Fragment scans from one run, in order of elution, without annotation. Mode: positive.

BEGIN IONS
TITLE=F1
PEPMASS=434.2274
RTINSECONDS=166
89.059 297
133.084 353
134.088 27
177.111 216
221.137 76
227.103 354
265.163 37
309.190 22
327.200 33
371.226 36
415.254 999
416.257 250
417.259 49
432.280 319
END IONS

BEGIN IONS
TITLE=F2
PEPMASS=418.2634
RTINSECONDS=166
89.059 999
90.062 233
133.085 986
134.088 410
135.090 50
177.111 432
178.114 290
221.137 112
222.141 106
266.167 42
328.204 65
372.230 84
415.253 133
416.257 988
END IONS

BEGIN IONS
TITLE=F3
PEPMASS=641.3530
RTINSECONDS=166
205.091 46
227.103 999
228.105 50
229.099 22
434.228 101
434.728 39
END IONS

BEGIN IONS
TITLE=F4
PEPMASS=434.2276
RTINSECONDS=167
89.059 257
133.084 321
177.111 186
178.115 20
221.137 73
227.103 301
265.163 30
309.189 24
327.199 30
371.226 33
415.254 999
416.256 245
417.259 49
432.280 357
END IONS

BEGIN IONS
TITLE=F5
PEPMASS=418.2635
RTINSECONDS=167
87.043 42
89.059 999
90.062 245
133.085 965
134.088 381
135.089 39
177.110 413
178.114 274
221.137 102
222.141 104
328.204 57
372.230 72
415.254 117
416.257 972
END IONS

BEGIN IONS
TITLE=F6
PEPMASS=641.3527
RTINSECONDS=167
205.090 39
227.103 999
228.106 43
434.229 106
434.730 49
END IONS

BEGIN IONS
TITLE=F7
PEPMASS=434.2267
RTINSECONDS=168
89.058 355
133.085 390
134.088 28
177.111 212
221.137 68
227.103 268
265.163 31
327.201 31
371.228 45
415.253 999
416.257 209
417.259 47
432.279 306
END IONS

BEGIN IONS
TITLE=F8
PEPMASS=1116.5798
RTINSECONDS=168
132.065 30
258.143 58
286.139 69
417.201 43
458.188 95
459.189 28
525.274 27
543.275 82
553.261 43
571.273 258
572.273 73
702.331 999
703.335 350
704.331 66
END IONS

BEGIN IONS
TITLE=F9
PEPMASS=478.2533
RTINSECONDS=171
89.058 305
133.084 355
134.088 23
177.111 190
221.137 71
249.116 328
265.163 45
309.189 25
371.228 31
415.253 32
459.279 999
460.283 216
461.285 40
476.306 552
END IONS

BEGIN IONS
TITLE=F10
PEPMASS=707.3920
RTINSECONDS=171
227.104 39
249.116 999
250.119 57
251.113 23
478.253 111
478.755 45
END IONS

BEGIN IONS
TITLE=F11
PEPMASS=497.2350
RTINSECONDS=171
86.100 6
132.068 6
133.086 10
182.087 6
249.115 8
269.111 7
291.699 6
315.076 6
453.201 8
456.809 7
459.274 7
484.900 6
495.244 7
497.236 999
END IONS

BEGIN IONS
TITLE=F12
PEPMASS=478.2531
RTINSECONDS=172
89.059 311
133.084 385
134.088 26
177.110 214
221.137 75
249.116 355
265.163 53
309.189 32
371.228 31
415.252 38
459.279 999
460.283 227
461.283 45
476.306 534
END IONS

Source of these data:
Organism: Homo sapiens
MS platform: maXis impact HD
Preparation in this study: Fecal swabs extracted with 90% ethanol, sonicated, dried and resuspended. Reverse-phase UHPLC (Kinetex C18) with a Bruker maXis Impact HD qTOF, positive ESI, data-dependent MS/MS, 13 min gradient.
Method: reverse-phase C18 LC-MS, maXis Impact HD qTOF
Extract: 90% ethanol-water
Material: stool (fecal swab)
Study: American Gut Phase 1 - Metabolomics
Keywords: human, stool, fecal, metabolome
